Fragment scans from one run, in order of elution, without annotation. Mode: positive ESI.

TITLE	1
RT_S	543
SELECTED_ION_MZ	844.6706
844.6775 [999]
195.0355 [498]
786.5944 [132]
184.0734 [56]
827.7166 [27]
116.9682 [23]
632.6282 [21]
237.0825 [13]
784.6059 [12]
549.4896 [9]
748.6024 [9]
784.5680 [6]
656.6328 [6]
659.5835 [6]
134.9788 [5]
571.4683 [5]

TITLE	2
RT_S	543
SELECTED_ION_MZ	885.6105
195.0360 [999]
868.7083 [806]
612.4623 [226]
611.4636 [124]
576.5055 [102]
598.4951 [83]
786.5970 [74]
563.4568 [70]
575.5001 [69]
588.4692 [66]
116.9686 [64]
574.4932 [64]
576.4841 [61]
825.5623 [59]
850.6768 [59]
786.5704 [57]
184.0732 [53]
590.4619 [52]
586.4568 [52]
672.6207 [51]
587.4636 [49]
550.4870 [46]
590.4843 [43]
868.6449 [42]
614.4872 [40]
867.7679 [39]
588.4464 [36]
585.4580 [36]

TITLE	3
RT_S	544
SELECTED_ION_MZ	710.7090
710.7078 [999]
59.0633 [137]
551.4926 [91]
550.4927 [47]
437.3551 [39]
436.3455 [33]
634.6423 [31]
652.6365 [17]
708.4122 [16]
577.5134 [16]
439.3678 [15]
278.2822 [15]
647.6594 [13]
652.6657 [13]
605.5322 [13]
410.3353 [12]
411.3470 [12]
579.5060 [11]
438.3574 [10]
549.4910 [9]
465.4058 [8]
438.3791 [7]
412.3493 [6]
708.4369 [6]
413.3620 [6]
623.6585 [6]
435.3356 [5]

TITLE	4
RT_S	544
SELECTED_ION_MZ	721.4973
634.6496 [999]
369.3502 [234]
622.6324 [211]
370.3495 [167]
616.6407 [160]
382.3224 [151]
266.2841 [148]
59.0634 [144]
451.2132 [119]
580.5374 [105]
576.5057 [105]
634.6932 [103]
370.3684 [99]
397.2706 [87]
381.3045 [75]
381.3373 [74]
616.6216 [63]
368.3860 [63]
424.3431 [60]
363.2979 [52]
686.5633 [48]
300.3249 [47]
653.6740 [46]
451.2358 [45]
337.2672 [40]
335.2442 [40]
704.6259 [39]
635.6771 [37]

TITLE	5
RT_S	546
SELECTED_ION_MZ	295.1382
237.0840 [999]
195.0368 [992]
116.9685 [556]
196.0393 [64]
134.9792 [60]
295.1382 [36]
152.9890 [27]
59.0620 [17]
88.9368 [16]
114.9547 [15]
277.2218 [15]
117.9712 [14]

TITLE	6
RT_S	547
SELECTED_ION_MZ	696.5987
696.6016 [999]
369.3503 [675]
581.5399 [196]
397.3301 [128]
423.3432 [119]
591.5277 [89]
563.5046 [80]
311.2231 [70]
293.2089 [68]
409.3312 [67]
678.6624 [54]
437.3595 [51]
451.3769 [43]
439.3729 [38]
679.5648 [37]
577.5207 [37]
411.3468 [35]
495.4351 [31]
678.6985 [27]
686.6390 [24]
537.4824 [21]
147.1161 [21]
479.4076 [21]
579.5226 [20]
161.1305 [20]
679.4120 [17]
395.3219 [15]
481.4167 [15]

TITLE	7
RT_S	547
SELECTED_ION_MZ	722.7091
722.7096 [999]
59.0631 [117]
425.3608 [103]
646.6406 [48]
477.3892 [41]
449.3578 [34]
423.3450 [32]
463.3748 [30]
505.4251 [29]
451.3757 [27]
491.4072 [27]
535.4734 [26]
589.5176 [25]
369.3525 [24]
533.4636 [24]
705.4953 [24]
547.4710 [24]
575.4911 [22]
623.6545 [22]
437.3620 [19]
705.5807 [18]
635.6447 [16]
519.4260 [15]
493.4182 [15]
561.4715 [14]
664.6555 [13]
521.4568 [13]
423.3721 [13]

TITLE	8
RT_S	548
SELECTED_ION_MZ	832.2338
832.2327 [999]
355.0714 [270]
772.6105 [106]
281.0479 [86]
184.0726 [63]
638.1701 [60]
649.5170 [54]
773.5043 [52]
520.4495 [48]
503.1122 [46]
429.0871 [45]
341.0210 [43]
415.0432 [39]
221.0846 [33]
519.4422 [30]
600.4991 [28]
533.4204 [26]
594.1686 [24]
369.1255 [24]
656.1334 [24]
573.4739 [22]
573.4963 [21]
572.4720 [21]
772.6353 [21]
601.5194 [20]
600.5179 [20]
267.0027 [15]
577.5076 [15]

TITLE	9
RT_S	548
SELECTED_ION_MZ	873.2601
873.2638 [999]
195.0349 [447]
814.5913 [99]
813.5746 [99]
59.0635 [69]
815.7075 [66]
184.0741 [58]
815.6642 [55]
815.6295 [50]
870.4812 [46]
856.7230 [45]
184.0850 [45]
617.4966 [38]
599.4973 [38]
116.9703 [33]
786.6093 [32]
804.8486 [22]
815.7498 [11]
649.5362 [10]
533.3992 [9]

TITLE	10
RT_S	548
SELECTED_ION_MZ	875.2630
875.2504 [999]
195.0362 [258]
59.0615 [147]
576.4940 [134]
817.6777 [128]
578.5188 [126]
575.5145 [107]
871.9476 [88]
839.6912 [86]
815.5181 [85]
681.5615 [78]
603.0341 [73]
577.5246 [72]
253.0986 [71]
411.0445 [68]
217.0121 [66]
857.7263 [66]
840.5073 [65]
674.6357 [58]
669.5208 [58]
578.5544 [54]
857.0547 [44]
815.5503 [43]
775.6536 [42]
760.5635 [41]
686.6223 [39]
411.0594 [30]
59.0722 [29]

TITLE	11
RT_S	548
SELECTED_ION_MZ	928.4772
928.4715 [999]
901.4633 [151]
59.0633 [30]
843.4169 [28]
870.4246 [27]
893.7117 [20]
870.4590 [19]
734.5648 [17]
863.5991 [11]
817.5193 [11]
655.5034 [9]
631.4894 [9]
849.5556 [8]
871.3871 [8]
629.4544 [7]
869.6736 [7]
577.5081 [7]
601.5387 [7]
551.5067 [6]
893.6733 [6]
429.3700 [6]
655.4683 [6]

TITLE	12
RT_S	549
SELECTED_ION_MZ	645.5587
369.3519 [999]
645.5577 [968]
147.1184 [74]
367.3412 [74]
363.3068 [53]
277.2173 [53]
247.2383 [48]
257.2239 [48]
367.3174 [47]
161.1299 [35]
365.3257 [33]
526.2312 [32]
643.5466 [27]
643.5895 [27]
229.1964 [27]
627.3771 [26]
273.2598 [26]
217.1934 [26]
175.1437 [25]
95.0868 [24]
121.0981 [23]
119.0936 [23]
259.2439 [22]
241.1977 [22]
215.1803 [20]
367.3669 [20]
643.5627 [18]
277.2284 [18]

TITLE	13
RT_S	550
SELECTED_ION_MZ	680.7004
680.6980 [999]
663.4471 [845]
369.3526 [411]
607.3801 [286]
551.3283 [212]
495.2617 [169]
645.5585 [156]
59.0633 [132]
367.3371 [68]
662.6605 [59]
663.5623 [45]
439.1984 [37]
621.0305 [30]
620.5093 [30]
427.0156 [22]
383.3311 [21]
295.2275 [20]
385.3526 [20]
575.5067 [19]
622.6414 [18]
147.1154 [17]
564.4672 [16]
383.3467 [16]
549.5679 [16]
203.1778 [13]
620.5314 [13]
371.3563 [13]
353.2005 [12]

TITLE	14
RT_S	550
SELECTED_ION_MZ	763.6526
646.6462 [999]
664.6556 [315]
264.2673 [163]
184.0726 [62]
59.0634 [33]
628.6384 [33]
628.6174 [24]
491.4138 [23]
616.6242 [22]
252.2670 [21]
761.1412 [19]
447.3726 [19]
185.0835 [19]
461.3602 [17]
292.2972 [17]
382.3884 [15]
468.4077 [15]
746.6191 [14]
186.0813 [13]
278.2753 [12]
282.2847 [12]
278.2961 [11]

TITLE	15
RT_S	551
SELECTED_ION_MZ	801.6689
801.6723 [999]
184.0730 [117]
59.0629 [51]
784.5938 [17]
783.7618 [16]
595.4820 [13]
716.5866 [12]
219.1741 [11]
411.3569 [8]
413.0532 [8]
783.6608 [6]
741.5457 [6]

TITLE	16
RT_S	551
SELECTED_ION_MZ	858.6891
195.0363 [999]
184.0729 [151]
116.9685 [70]
549.4846 [68]
793.5468 [61]
237.0852 [56]
841.6992 [50]
841.6685 [45]
763.5114 [40]
646.6466 [37]
664.6633 [36]
598.4703 [31]
775.5449 [27]
798.4713 [22]
763.4803 [21]
547.4628 [20]
561.4512 [17]
601.5121 [16]
585.4589 [16]
793.6039 [15]
575.4926 [15]
585.4334 [15]

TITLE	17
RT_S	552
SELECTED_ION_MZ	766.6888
766.6892 [999]
100.1138 [154]
667.6808 [36]
581.5427 [17]
707.4850 [12]
731.5946 [12]
467.3840 [12]
167.0674 [11]
83.0872 [11]
493.3759 [10]
594.5029 [9]
748.6915 [9]
625.5195 [8]
649.6677 [8]
184.0760 [8]
535.4781 [8]
707.5144 [8]
381.3109 [8]
577.5167 [7]
749.6201 [7]
510.3584 [7]
493.3966 [6]
679.6678 [6]
661.6477 [6]
764.1932 [5]
577.5466 [5]
689.5524 [5]

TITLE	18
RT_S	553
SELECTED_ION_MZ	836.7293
836.7241 [999]
563.4645 [448]
565.4780 [295]
549.4843 [284]
591.4950 [237]
537.4482 [234]
819.6985 [89]
523.4698 [83]
577.5175 [57]
521.4532 [43]
619.5240 [24]
517.4205 [19]
593.5163 [15]
253.2156 [11]
184.0734 [10]
777.5732 [8]
597.4670 [8]
777.6061 [7]
621.4805 [6]
595.4686 [6]
541.4242 [6]
279.2296 [6]
801.6474 [5]
715.5694 [5]
834.0273 [5]

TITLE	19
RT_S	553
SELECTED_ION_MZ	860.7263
860.7255 [999]
843.7026 [322]
587.4618 [211]
549.4874 [95]
561.4487 [78]
575.5013 [76]
563.4663 [72]
589.4786 [69]
195.0376 [51]
573.4813 [50]
565.4838 [44]
277.2192 [32]
615.4905 [31]
601.5122 [25]
397.3806 [18]
615.5183 [17]
184.0749 [16]
825.6773 [16]
603.5223 [15]
547.4689 [14]
765.5114 [13]
523.4730 [12]
577.5037 [12]
313.2824 [10]
800.4331 [10]
743.6620 [9]
559.4205 [9]
561.4153 [8]

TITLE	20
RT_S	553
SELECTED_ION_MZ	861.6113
195.0363 [999]
844.7049 [415]
588.4698 [142]
564.4665 [94]
587.4648 [91]
576.5016 [85]
549.4767 [60]
590.4965 [52]
550.4841 [52]
116.9688 [47]
616.4941 [47]
575.4984 [45]
563.4600 [43]
801.5167 [41]
801.4629 [40]
277.2148 [32]
562.4626 [31]
721.4699 [31]
566.4874 [31]
562.4419 [31]
561.4479 [29]
565.4866 [27]
589.4706 [27]
590.4771 [26]
563.4870 [26]
577.5133 [26]
602.5190 [25]
615.4953 [24]

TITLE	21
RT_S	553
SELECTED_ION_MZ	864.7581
864.7506 [999]
829.7134 [462]
575.5016 [453]
573.4819 [216]
547.4647 [189]
549.4822 [175]
577.5132 [124]
591.4908 [95]
565.4748 [88]
593.4924 [56]
847.7200 [56]
601.5112 [54]
590.4952 [48]
576.4998 [44]
551.5018 [42]
847.7526 [41]
564.4653 [37]
592.5009 [35]
782.5845 [32]
567.4761 [30]
806.5784 [30]
313.2720 [25]
603.5222 [24]
563.4659 [24]
566.4739 [24]
195.0390 [21]
811.7172 [17]
619.4957 [17]

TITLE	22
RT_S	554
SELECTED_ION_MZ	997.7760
997.7715 [999]
429.3727 [855]
445.3677 [425]
430.3827 [216]
488.4270 [61]
504.4337 [51]
427.3526 [37]
937.5457 [32]
939.6968 [30]
488.4525 [28]
165.0936 [27]
589.4672 [26]
915.7089 [26]
59.0634 [20]
219.1761 [20]
446.3828 [19]
205.1141 [18]
503.4191 [17]
803.6686 [16]
485.4114 [16]
417.3660 [14]
962.6392 [13]
937.5740 [13]
938.0622 [13]
503.4616 [13]
310.2999 [12]
446.3423 [12]
195.0459 [12]

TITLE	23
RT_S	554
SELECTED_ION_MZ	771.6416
689.5628 [999]
711.5667 [237]
59.0640 [216]
687.3582 [136]
612.8688 [119]
184.0735 [88]
686.6442 [78]
611.8610 [73]
566.5206 [70]
497.3772 [66]
411.0364 [60]
668.5349 [57]
352.2092 [56]
577.5771 [53]
754.6353 [41]
689.5181 [39]
689.6208 [39]
577.4091 [36]
576.5209 [36]
706.4577 [20]
689.6819 [19]
611.8846 [18]
611.9196 [18]
550.4731 [17]

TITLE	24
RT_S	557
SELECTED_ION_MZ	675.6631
640.6211 [999]
360.3502 [451]
642.2806 [223]
642.4771 [183]
642.6686 [132]
641.6899 [121]
642.0632 [107]
675.6589 [77]
658.6337 [65]
638.5758 [61]
641.7191 [45]
642.8832 [45]
641.9230 [39]
642.1102 [39]
281.2840 [38]
642.8571 [38]
641.9732 [23]
643.2637 [17]
359.3458 [16]
300.3015 [14]
359.2039 [12]

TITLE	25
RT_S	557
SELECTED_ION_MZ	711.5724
578.5185 [999]
438.3641 [868]
412.3484 [624]
437.3613 [543]
411.3453 [475]
577.5138 [215]
466.3958 [144]
550.4875 [119]
606.5484 [93]
640.6215 [87]
440.3806 [81]
524.4713 [81]
465.3917 [80]
410.3312 [73]
494.4281 [61]
522.4550 [57]
409.3322 [53]
439.3766 [50]
360.3494 [46]
496.4425 [37]
468.4118 [35]
694.5997 [35]
523.4700 [33]
549.4843 [30]
265.2520 [27]
493.4272 [23]
266.2571 [21]
709.3399 [21]

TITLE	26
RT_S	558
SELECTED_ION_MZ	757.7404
757.7404 [999]
100.1133 [435]
697.5823 [257]
337.2425 [90]
338.2463 [74]
83.0871 [30]
355.2520 [21]
356.2544 [14]
184.0729 [12]
55.0577 [10]
755.1936 [10]
755.3533 [9]
398.3014 [8]
397.2907 [7]
755.3124 [7]
715.6125 [7]
696.5952 [6]
696.5645 [6]
696.6198 [6]

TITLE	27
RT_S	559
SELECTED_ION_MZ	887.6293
195.0355 [999]
870.7214 [806]
614.4848 [308]
613.4751 [145]
590.4814 [128]
576.5116 [122]
575.4963 [121]
589.4720 [119]
578.5287 [61]
587.4620 [56]
588.4614 [52]
574.4893 [51]
602.5141 [51]
116.9689 [50]
550.4950 [42]
576.4850 [33]
805.5280 [31]
566.4860 [27]
588.4918 [24]
577.5359 [23]
613.5419 [22]
604.5533 [22]
600.4851 [22]
852.7425 [22]
570.4582 [21]
600.5140 [19]
783.6259 [19]
616.4869 [19]

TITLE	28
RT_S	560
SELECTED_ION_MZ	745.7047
745.7031 [999]
88.0778 [323]
184.0754 [18]
604.5330 [18]
687.5641 [17]
70.0684 [17]
741.6102 [11]
741.5878 [10]
680.6310 [10]
59.0650 [6]
471.3963 [6]

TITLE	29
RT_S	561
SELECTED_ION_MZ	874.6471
874.6486 [999]
680.6177 [833]
217.0188 [425]
195.0365 [38]
857.7567 [31]
575.5020 [29]
857.7083 [16]
601.5270 [13]
563.4940 [13]
615.5067 [8]

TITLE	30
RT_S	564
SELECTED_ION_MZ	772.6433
772.6368 [999]
549.4827 [669]
499.3755 [180]
501.3918 [152]
161.1326 [37]
527.4055 [26]
473.3597 [23]
687.5669 [21]
184.0733 [13]

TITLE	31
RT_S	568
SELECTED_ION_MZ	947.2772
947.2760 [999]
253.0903 [230]
59.0638 [87]
100.1132 [53]
195.0391 [48]
895.5297 [46]
892.6896 [46]
861.4644 [45]
577.5042 [37]
717.6124 [34]
783.5562 [32]
750.6764 [31]
916.5406 [23]
880.5281 [23]
193.1050 [21]
767.5970 [21]
184.0830 [21]
637.4907 [19]
944.2524 [12]
752.6033 [10]
503.3804 [9]
83.0902 [7]

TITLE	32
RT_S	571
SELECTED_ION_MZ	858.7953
549.4857 [999]
547.4691 [613]
841.6880 [323]
575.5000 [288]
195.0348 [82]
573.4846 [52]
601.5134 [46]
585.4479 [45]
599.4993 [45]
823.6758 [41]
587.4646 [33]
313.2738 [23]
571.4669 [23]
613.4779 [20]
561.4434 [20]
855.9506 [17]
603.5267 [15]
627.5372 [11]
311.2595 [11]

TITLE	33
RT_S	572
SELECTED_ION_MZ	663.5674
369.3514 [999]
663.5591 [529]
295.2254 [292]
277.2156 [125]
551.3315 [45]
495.2683 [40]
161.1328 [35]
147.1161 [27]
243.2092 [27]
179.1418 [22]
607.3725 [20]
175.1491 [18]
135.1170 [18]
287.2735 [18]
259.2427 [17]
215.1760 [16]
257.2265 [14]
233.2249 [14]
219.2107 [13]
607.3954 [13]
229.1933 [12]
149.1328 [11]
189.1629 [10]
381.3139 [10]

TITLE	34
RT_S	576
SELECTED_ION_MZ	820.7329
820.7264 [999]
100.1138 [191]
803.7633 [82]
575.4943 [15]
762.5867 [14]
83.0891 [14]
523.4849 [13]
802.7531 [13]
563.5181 [11]
803.6819 [10]

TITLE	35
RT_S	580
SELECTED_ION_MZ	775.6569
775.6528 [999]
552.5046 [482]
502.3942 [227]
551.4974 [185]
501.3904 [114]
715.4624 [49]
769.6188 [38]
715.4299 [32]
161.1309 [30]
445.2081 [17]
757.5618 [17]
463.2029 [15]
549.5120 [13]
184.0719 [12]
501.4200 [11]
162.1385 [11]
239.2420 [7]
773.1830 [7]
769.6617 [7]
524.4869 [6]
513.4021 [6]
550.7401 [6]
195.0306 [6]
478.3939 [5]
773.1066 [5]
769.6382 [5]

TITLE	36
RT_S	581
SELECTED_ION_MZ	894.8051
577.5140 [999]
603.5302 [466]
877.7432 [294]
859.7675 [234]
599.4924 [179]
579.5294 [160]
598.4871 [158]
597.4798 [118]
575.4973 [91]
621.5352 [80]
595.5156 [77]
596.4705 [68]
605.5446 [54]
578.5213 [54]
594.5110 [52]
620.5208 [43]
549.4869 [40]
593.5217 [20]
467.3719 [18]
619.5287 [18]
600.5082 [15]
829.6611 [15]
891.8828 [15]
465.3521 [14]
313.2737 [14]
604.5318 [13]
551.4982 [11]

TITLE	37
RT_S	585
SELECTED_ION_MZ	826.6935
826.6867 [999]
603.5278 [473]
527.4055 [187]
529.4238 [54]
525.3922 [45]
161.1310 [23]
809.6871 [16]
553.4261 [11]
523.4671 [10]
824.0569 [9]
575.5063 [9]
265.2496 [9]
339.2825 [8]
809.7266 [8]
577.5254 [8]
184.0683 [8]
808.7504 [7]
579.5211 [6]
809.6460 [6]
553.3820 [5]
341.2993 [5]
509.4239 [5]

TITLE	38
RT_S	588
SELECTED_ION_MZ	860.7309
860.7239 [999]
551.5009 [908]
549.4843 [454]
843.6983 [263]
577.5168 [128]
587.4619 [66]
575.4987 [40]
313.2738 [27]
573.4865 [19]
825.6864 [16]
239.2352 [14]
821.6537 [12]
589.4807 [11]
603.5353 [10]
339.2838 [9]
547.4708 [9]
275.2038 [9]

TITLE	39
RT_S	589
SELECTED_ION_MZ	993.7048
195.0361 [999]
993.7036 [423]
648.5033 [320]
647.4908 [111]
848.6941 [72]
116.9691 [55]
771.6464 [49]
990.5622 [43]
976.7365 [40]
647.5252 [39]
835.6604 [35]
650.5059 [31]
799.6526 [30]
976.7056 [29]
800.0801 [26]
799.6970 [26]
771.6703 [26]
696.5016 [24]
695.5070 [24]
976.7655 [24]
672.5233 [24]
671.4952 [24]
958.5798 [24]
134.9742 [20]
933.6583 [19]
847.6673 [18]
799.6069 [17]
429.3652 [16]

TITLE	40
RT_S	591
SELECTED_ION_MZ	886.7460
577.5142 [999]
886.7398 [923]
575.5000 [694]
869.7151 [318]
613.4768 [64]
599.4963 [40]
851.7069 [38]
551.4967 [37]
313.2729 [29]
603.5314 [28]
587.4594 [27]
573.4843 [22]
589.4830 [20]
883.9142 [14]
601.5214 [13]
339.2859 [11]

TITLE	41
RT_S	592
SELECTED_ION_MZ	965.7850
771.6398 [999]
429.3696 [305]
965.7802 [237]
217.0177 [85]
445.3639 [65]
430.3753 [17]
948.7244 [10]

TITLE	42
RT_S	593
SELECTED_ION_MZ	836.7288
836.7239 [999]
577.5173 [472]
551.5012 [311]
549.4861 [285]
523.4703 [127]
605.5450 [85]
819.6984 [58]
88.0776 [49]
563.4638 [48]
579.5305 [29]
59.0629 [20]
313.2732 [19]
521.4525 [13]
537.4532 [11]
575.5023 [10]
545.4595 [10]
578.5149 [7]
239.2369 [7]
834.0409 [7]
565.4877 [6]

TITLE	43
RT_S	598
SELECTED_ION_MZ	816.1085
577.5184 [999]
184.0720 [277]
551.5001 [215]
543.4399 [204]
549.4836 [191]
495.4347 [152]
798.7612 [124]
481.4088 [96]
575.4976 [96]
799.6599 [94]
545.4575 [88]
509.4605 [85]
758.5524 [76]
758.5785 [74]
523.4739 [71]
799.6965 [71]
537.4914 [69]
313.2799 [57]
543.4842 [54]
517.4181 [53]
622.0539 [52]
481.4341 [51]
515.4285 [44]
781.6516 [43]
565.5030 [43]
551.4698 [43]
205.1612 [42]
537.4736 [39]

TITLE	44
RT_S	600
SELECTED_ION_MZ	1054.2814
1054.2925 [999]
355.0717 [132]
429.0881 [75]
281.0512 [61]
184.0739 [56]
253.0920 [51]
503.1024 [45]
221.0821 [28]
1037.2727 [26]
1037.2408 [24]
341.0099 [23]
577.1160 [20]
1050.9120 [16]
415.0352 [13]
690.4249 [13]
295.1097 [13]
341.0332 [12]
369.1180 [11]
195.0411 [10]
899.7170 [10]
1021.2143 [9]
185.0761 [8]
503.1352 [8]
850.6943 [6]
59.0632 [6]
147.0659 [6]
295.0947 [6]
688.4053 [6]

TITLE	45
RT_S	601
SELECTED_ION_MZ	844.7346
547.4664 [999]
573.4814 [921]
599.4970 [898]
827.7036 [781]
549.4825 [718]
571.4665 [707]
844.7281 [679]
545.4523 [537]
601.5134 [298]
809.6962 [235]
575.4982 [232]
261.2219 [165]
263.2376 [104]
842.0269 [90]
521.4540 [85]
311.2584 [61]
317.2482 [58]
337.2735 [49]
237.2222 [48]
285.2429 [47]
313.2734 [37]
243.2110 [37]
245.2263 [36]
211.2065 [31]
135.1181 [28]
339.2886 [28]
319.2631 [27]
525.4633 [25]

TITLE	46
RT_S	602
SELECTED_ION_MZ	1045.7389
851.6942 [999]
1045.7271 [843]
195.0361 [577]
850.6979 [241]
849.6844 [49]
217.0169 [30]
887.7134 [29]
875.7125 [28]
116.9686 [23]
849.7203 [19]
899.6588 [16]
927.6227 [16]
875.7412 [15]
1001.6750 [13]
925.6929 [12]

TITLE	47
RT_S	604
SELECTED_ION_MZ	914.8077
603.5308 [999]
897.7512 [210]
615.4930 [64]
601.5162 [53]
605.5419 [45]
577.5130 [32]
339.2905 [17]
88.0776 [17]
879.7426 [14]

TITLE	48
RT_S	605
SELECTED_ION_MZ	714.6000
369.3511 [999]
714.5970 [413]
367.3369 [176]
385.3438 [97]
257.2268 [32]
147.1178 [32]
259.2407 [30]
287.2779 [24]
233.2294 [23]
243.2086 [22]
135.1182 [22]
161.1341 [22]
551.5037 [20]
368.3448 [20]
215.1802 [18]
203.1797 [16]
313.2971 [15]
540.4528 [15]
189.1617 [14]
219.2106 [13]
149.1360 [12]
119.0921 [12]
159.1164 [12]
507.4387 [12]
261.2589 [11]
579.4807 [11]
255.2191 [11]

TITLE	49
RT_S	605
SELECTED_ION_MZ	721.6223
721.6223 [999]
704.6151 [115]
59.0631 [87]
704.5948 [62]
689.5557 [57]
369.3589 [53]
451.2126 [49]
580.5233 [45]
203.1810 [40]
704.7792 [33]
703.7193 [33]
417.3695 [32]
287.2303 [31]
184.0760 [29]
369.3403 [27]
689.5690 [24]
288.2477 [16]
576.4729 [15]
59.0759 [14]
135.1181 [11]
580.5429 [7]

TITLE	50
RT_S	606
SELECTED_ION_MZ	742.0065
742.0017 [999]
577.8511 [418]
659.9241 [170]
524.4767 [36]
496.4359 [32]
495.4404 [30]
468.4085 [26]
552.4971 [23]
576.8241 [16]
467.4184 [13]
467.3999 [13]
706.6830 [13]
576.8438 [13]
552.5216 [12]
468.4424 [6]

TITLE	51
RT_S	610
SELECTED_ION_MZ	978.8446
978.8341 [999]
100.1123 [69]
784.5709 [16]
943.8262 [13]
820.7292 [10]
83.0891 [8]
925.7622 [7]
602.5203 [6]
975.6706 [6]
943.8022 [6]
820.6974 [5]

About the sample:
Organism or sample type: Homo sapiens
Study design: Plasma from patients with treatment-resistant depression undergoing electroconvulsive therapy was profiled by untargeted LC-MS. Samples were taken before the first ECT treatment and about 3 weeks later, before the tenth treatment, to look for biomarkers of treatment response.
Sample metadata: time: baseline before first ECT; method: QTOF positive mode; material: blood plasma; treatment: electroconvulsive therapy; clinical group: treatment-resistant depression
Study: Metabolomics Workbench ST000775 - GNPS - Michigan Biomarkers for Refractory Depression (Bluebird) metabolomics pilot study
